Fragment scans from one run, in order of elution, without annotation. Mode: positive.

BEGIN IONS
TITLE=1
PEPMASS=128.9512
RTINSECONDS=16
84.0468 286
84.0797 157
86.9926 572
87.9934 198
100.0233 145
105.0016 735
106.0043 311
120.0343 195
123.0133 999
124.0177 242
END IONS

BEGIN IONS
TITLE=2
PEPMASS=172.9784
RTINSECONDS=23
83.0739 135
84.9597 999
102.9693 238
112.9691 135
114.9701 306
118.9477 250
123.0165 185
136.9540 159
138.9857 162
146.9597 200
END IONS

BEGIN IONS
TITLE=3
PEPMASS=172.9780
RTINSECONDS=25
84.9606 999
90.9471 338
91.9570 137
102.9728 246
105.0064 127
114.9708 209
118.9459 166
128.9503 214
131.9762 222
146.9597 166
END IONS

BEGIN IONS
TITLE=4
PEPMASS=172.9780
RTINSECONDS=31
84.9594 999
89.9403 138
90.9026 148
90.9474 179
97.9684 117
104.9629 126
118.9424 122
119.9543 160
136.9529 372
146.9608 219
END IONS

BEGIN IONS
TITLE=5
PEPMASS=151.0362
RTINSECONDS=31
86.9918 246
88.0116 192
91.0554 106
93.0719 152
96.9882 115
98.9999 180
105.0033 999
108.9562 103
111.0259 115
123.0150 195
END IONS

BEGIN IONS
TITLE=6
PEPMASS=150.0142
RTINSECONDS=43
78.9951 185
84.9602 999
86.9952 274
99.0019 706
104.0119 185
105.0438 175
106.0065 185
118.9812 189
122.0200 220
123.0097 194
END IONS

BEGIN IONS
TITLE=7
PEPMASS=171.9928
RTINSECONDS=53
74.9767 90
81.0331 71
83.0108 81
84.9597 999
102.9714 307
113.9641 69
122.0203 62
122.0990 105
149.9427 117
154.9570 76
END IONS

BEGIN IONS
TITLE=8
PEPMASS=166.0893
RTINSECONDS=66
79.0220 64
84.9595 999
102.9706 222
103.0543 74
118.9387 62
120.0837 168
120.9803 222
121.9656 80
136.9491 110
161.9470 60
END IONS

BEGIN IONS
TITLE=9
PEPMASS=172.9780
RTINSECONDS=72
84.9591 999
91.9578 89
97.0065 77
102.9685 140
104.0115 105
108.9151 87
143.9971 82
146.9576 100
150.9530 79
162.0081 92
END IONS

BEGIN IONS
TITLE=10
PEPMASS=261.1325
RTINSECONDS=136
91.0555 131
95.0833 135
98.9769 173
103.0561 135
111.0803 158
119.0866 143
129.0668 131
136.0615 169
148.9755 169
261.1310 999
END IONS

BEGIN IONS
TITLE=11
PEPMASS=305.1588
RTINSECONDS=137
77.0358 205
84.0803 202
105.0744 256
109.0664 155
123.0823 212
137.0187 171
161.1022 177
240.1382 171
290.1771 164
305.1559 999
END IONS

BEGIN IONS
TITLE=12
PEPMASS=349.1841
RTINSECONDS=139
86.0988 239
91.0528 306
91.1164 176
95.0621 192
97.0665 247
133.0688 200
143.0252 200
146.9754 204
155.0942 196
349.1839 999
END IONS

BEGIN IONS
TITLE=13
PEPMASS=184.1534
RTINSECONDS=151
80.0489 113
85.0667 275
102.0909 127
116.9730 197
119.0903 207
123.0806 376
128.0951 108
156.1380 999
168.1219 117
184.1570 136
END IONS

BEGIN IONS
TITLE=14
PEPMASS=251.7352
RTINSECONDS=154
79.0515 257
95.0835 510
121.1036 365
126.1156 211
127.0714 352
134.0715 319
193.1273 386
205.1168 357
209.1505 999
235.1655 692
END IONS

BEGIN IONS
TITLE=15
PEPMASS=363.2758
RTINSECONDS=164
79.0217 193
79.0532 125
121.0156 172
137.0090 311
153.0043 387
155.0209 362
171.0150 999
172.0168 226
173.0128 162
363.2725 125
END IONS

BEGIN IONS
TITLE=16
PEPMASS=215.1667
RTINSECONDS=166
75.0256 195
79.0212 999
80.0205 102
81.0696 90
115.0600 93
135.1079 97
173.1329 88
188.9294 102
191.1523 150
197.1497 88
END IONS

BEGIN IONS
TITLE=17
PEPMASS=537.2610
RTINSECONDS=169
80.0488 119
91.0541 93
105.0684 68
107.0863 265
109.1022 48
119.0856 454
120.0870 136
123.0551 999
135.0809 132
184.0722 76
END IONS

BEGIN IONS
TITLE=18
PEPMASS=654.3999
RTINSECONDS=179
81.0340 32
86.0966 264
104.1067 38
125.0009 254
184.0750 999
185.0754 48
652.3816 32
END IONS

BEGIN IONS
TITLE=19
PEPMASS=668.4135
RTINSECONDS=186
86.0963 293
98.9860 34
104.1070 43
124.9999 263
184.0742 999
185.0761 58
END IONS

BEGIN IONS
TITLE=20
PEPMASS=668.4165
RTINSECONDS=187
86.0968 313
87.1004 33
125.0001 242
184.0743 999
185.0786 74
618.3768 30
END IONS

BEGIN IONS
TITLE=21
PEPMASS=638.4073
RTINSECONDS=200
86.0968 322
104.1076 42
125.0001 290
184.0742 999
185.0773 46
END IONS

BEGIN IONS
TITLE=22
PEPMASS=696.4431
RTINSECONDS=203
86.0961 282
124.9993 236
184.0741 999
185.0797 70
END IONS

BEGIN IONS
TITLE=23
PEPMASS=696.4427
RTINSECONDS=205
81.0330 33
86.0957 247
87.1006 38
125.0005 188
184.0745 999
185.0760 69
694.4630 31
END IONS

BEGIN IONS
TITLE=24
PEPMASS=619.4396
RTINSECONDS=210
81.0327 48
86.0965 335
98.9844 41
104.1078 32
125.0001 282
184.0742 999
185.0792 33
619.4398 696
END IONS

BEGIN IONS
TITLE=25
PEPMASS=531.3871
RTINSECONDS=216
86.0944 67
91.0553 49
93.0702 73
96.0521 47
98.0598 47
105.0634 45
139.1238 51
140.1425 67
149.0097 60
531.3896 999
END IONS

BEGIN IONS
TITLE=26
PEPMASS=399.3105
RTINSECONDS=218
86.0947 111
91.0535 212
109.1013 125
111.0069 438
123.1168 129
129.0210 454
133.0658 105
139.0025 379
184.0779 125
399.3086 999
END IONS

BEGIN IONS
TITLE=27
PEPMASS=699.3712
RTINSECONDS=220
81.0688 37
86.0964 355
87.0981 42
98.9847 39
104.1090 48
124.9995 246
184.0744 999
185.0770 116
341.2989 38
439.3439 115
END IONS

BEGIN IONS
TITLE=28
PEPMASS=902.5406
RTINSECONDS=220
86.0961 162
125.0005 104
184.0741 999
185.0767 51
END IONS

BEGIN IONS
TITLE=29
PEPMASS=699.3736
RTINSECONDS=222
81.0696 49
86.0959 289
98.9836 64
125.0002 251
184.0739 999
185.0785 63
439.3440 56
END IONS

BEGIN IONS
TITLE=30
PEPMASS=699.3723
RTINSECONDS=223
81.0711 33
86.0968 226
99.0457 33
125.0007 241
184.0743 999
185.0797 31
341.3068 31
439.3422 145
440.3456 72
END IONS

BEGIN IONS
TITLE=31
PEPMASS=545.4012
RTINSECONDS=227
81.0692 85
124.0780 37
184.0734 210
185.1004 41
196.0686 37
200.0969 39
232.1801 38
299.1012 35
487.2811 40
545.4033 999
END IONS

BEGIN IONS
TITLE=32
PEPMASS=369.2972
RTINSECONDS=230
81.0669 230
83.0834 121
95.0832 239
105.0313 121
125.0053 121
171.0113 124
184.0738 156
199.9420 134
204.9346 153
369.2993 999
END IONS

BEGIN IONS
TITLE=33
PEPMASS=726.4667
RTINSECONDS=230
86.0956 216
104.1065 34
124.9996 282
184.0741 999
185.0776 47
END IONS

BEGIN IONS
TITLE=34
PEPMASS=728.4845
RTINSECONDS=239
86.0962 249
125.0004 205
184.0737 999
185.0762 50
END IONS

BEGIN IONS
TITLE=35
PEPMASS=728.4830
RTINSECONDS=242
86.0966 274
125.0003 172
184.0735 999
185.0764 54
END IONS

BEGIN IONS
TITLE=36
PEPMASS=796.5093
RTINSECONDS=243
81.0704 30
86.0959 204
125.0004 148
184.0747 999
185.0774 53
END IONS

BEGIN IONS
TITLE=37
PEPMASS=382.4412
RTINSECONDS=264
84.0802 53
105.0424 56
117.0697 61
119.0047 72
125.0027 54
130.1621 57
148.1006 59
184.0690 102
199.0274 57
382.4411 999
END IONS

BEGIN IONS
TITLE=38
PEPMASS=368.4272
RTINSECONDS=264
97.0919 82
105.0464 82
118.0643 87
133.1072 157
135.0681 108
173.9218 99
184.0695 87
189.0031 89
219.2113 101
368.4269 999
END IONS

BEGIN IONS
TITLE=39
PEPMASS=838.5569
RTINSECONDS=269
86.0966 183
125.0002 163
184.0741 999
185.0772 61
END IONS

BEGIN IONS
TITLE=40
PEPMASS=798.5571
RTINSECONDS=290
86.0956 192
124.9996 163
184.0735 999
185.0765 65
END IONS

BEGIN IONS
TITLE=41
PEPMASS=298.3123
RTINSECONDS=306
79.0536 84
131.0836 99
151.0197 126
160.0901 117
172.0910 84
180.0675 105
238.2525 87
270.1720 93
282.2797 69
298.3148 999
END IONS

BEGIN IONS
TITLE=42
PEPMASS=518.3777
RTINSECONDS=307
173.0370 139
249.0683 999
250.0722 153
305.1295 805
306.1333 163
361.1935 928
362.1964 131
417.2559 363
418.2632 89
473.3196 233
END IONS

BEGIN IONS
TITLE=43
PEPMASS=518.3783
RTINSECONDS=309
173.0352 245
249.0695 986
250.0714 192
305.1339 787
306.1329 214
361.1962 999
362.1992 201
417.2575 520
473.3231 147
518.3723 146
END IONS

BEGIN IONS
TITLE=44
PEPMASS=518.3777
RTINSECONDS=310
173.0396 186
249.0668 999
250.0709 151
305.1313 723
306.1320 210
361.1938 860
362.1935 162
417.2558 408
418.2589 144
473.3164 253
END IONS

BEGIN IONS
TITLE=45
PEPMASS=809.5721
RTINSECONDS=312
86.0965 196
125.0001 157
184.0739 999
185.0769 88
END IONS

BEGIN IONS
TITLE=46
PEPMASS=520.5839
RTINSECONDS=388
81.0695 47
95.0852 34
97.1054 38
184.0749 42
254.2865 32
268.3017 33
270.3065 68
310.3530 31
518.5674 110
520.5839 999
END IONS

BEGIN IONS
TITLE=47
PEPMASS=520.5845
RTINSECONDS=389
81.0692 32
83.0827 45
97.1034 39
184.0772 39
247.0113 29
266.2847 31
270.3163 64
517.5395 34
518.5645 115
520.5834 999
END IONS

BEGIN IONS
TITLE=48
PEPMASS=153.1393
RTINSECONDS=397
83.0847 97
84.0437 217
93.0449 190
111.0564 55
112.0720 97
125.1083 148
153.1413 999
END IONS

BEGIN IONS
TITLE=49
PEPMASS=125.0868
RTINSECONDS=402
81.0693 178
83.0599 999
107.0590 307
END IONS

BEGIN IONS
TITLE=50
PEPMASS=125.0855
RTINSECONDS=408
83.0618 690
84.0638 341
97.0737 219
106.0664 349
107.0637 536
125.0862 999
END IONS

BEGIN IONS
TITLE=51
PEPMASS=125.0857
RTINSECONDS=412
79.0546 113
81.0542 118
83.0462 157
83.0630 364
84.0369 157
84.0668 261
96.0680 157
125.0883 999
END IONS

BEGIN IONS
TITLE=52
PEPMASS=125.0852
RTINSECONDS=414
80.0488 301
83.0604 728
84.0547 307
107.0609 217
125.0823 999
END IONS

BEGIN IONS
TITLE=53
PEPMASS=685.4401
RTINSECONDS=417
87.0442 49
184.0708 33
329.0829 48
440.2052 42
441.2120 37
496.2657 53
497.2690 41
552.3402 47
553.3347 53
685.4375 999
END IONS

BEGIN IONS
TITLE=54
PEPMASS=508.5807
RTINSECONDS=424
85.1010 27
87.0419 22
88.0708 20
100.0827 25
110.1025 21
256.2659 64
256.2995 38
267.2263 23
506.5296 113
508.5837 999
END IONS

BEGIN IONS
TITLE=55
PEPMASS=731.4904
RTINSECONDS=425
86.0963 229
125.0005 160
184.0741 999
185.0771 53
686.4402 211
687.4443 172
END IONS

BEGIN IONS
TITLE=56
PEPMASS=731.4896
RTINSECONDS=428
86.0963 205
125.0001 250
184.0744 999
185.0780 50
686.4418 135
687.4471 154
END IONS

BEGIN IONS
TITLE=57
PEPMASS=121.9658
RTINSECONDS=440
78.0331 373
80.0473 745
83.0599 999
96.0433 432
98.9480 418
105.0681 492
121.9654 179
END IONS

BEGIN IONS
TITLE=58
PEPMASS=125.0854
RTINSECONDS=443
82.0647 83
83.0213 166
83.0601 667
84.0625 418
101.0739 102
106.0718 112
107.0630 427
108.0539 112
108.0875 105
125.0854 999
END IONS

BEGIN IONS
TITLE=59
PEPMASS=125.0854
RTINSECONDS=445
83.0593 999
84.0568 335
108.0448 99
125.0836 542
END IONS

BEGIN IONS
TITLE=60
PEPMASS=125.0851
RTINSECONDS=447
83.0603 999
84.0550 355
107.0597 158
108.0799 192
125.0840 480
END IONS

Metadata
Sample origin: Mus musculus
MS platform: maXis
Material: heart tissue
Health: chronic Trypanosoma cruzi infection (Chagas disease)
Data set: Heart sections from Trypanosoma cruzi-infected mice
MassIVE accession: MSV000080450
